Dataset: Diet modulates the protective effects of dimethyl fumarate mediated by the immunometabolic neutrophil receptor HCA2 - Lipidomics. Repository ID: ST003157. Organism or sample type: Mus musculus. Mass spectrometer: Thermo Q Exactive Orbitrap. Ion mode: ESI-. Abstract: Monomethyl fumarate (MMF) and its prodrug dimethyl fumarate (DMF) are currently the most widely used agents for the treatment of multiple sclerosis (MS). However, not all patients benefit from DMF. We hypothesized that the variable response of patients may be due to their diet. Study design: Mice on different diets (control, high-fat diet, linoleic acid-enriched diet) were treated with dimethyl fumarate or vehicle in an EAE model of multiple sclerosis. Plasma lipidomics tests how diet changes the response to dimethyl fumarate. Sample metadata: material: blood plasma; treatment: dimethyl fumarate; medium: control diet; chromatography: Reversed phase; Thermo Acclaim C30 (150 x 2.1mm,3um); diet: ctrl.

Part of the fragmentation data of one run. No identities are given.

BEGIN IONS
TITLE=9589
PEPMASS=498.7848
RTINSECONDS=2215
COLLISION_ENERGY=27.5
53.445 28
56.194 28
58.721 27
91.976 100
95.311 32
131.329 33
186.673 35
213.864 31
322.406 35
362.267 44
END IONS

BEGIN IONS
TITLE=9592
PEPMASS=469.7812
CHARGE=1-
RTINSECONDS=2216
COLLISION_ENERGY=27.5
55.395 59
59.793 65
68.475 71
77.863 78
91.978 100
280.896 69
END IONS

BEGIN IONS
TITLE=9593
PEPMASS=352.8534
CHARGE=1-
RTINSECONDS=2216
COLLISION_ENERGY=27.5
78.075 35
91.975 84
102.950 59
140.083 42
146.939 57
263.002 100
END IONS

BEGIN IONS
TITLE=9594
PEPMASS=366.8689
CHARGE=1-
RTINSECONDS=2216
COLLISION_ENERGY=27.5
55.642 32
69.275 32
87.118 32
88.778 34
91.976 100
105.224 27
196.542 39
209.493 41
END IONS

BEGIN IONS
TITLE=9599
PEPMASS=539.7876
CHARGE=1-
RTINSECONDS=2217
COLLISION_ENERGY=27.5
53.003 27
74.923 27
91.976 100
165.047 29
266.040 31
273.262 34
390.426 32
492.716 39
END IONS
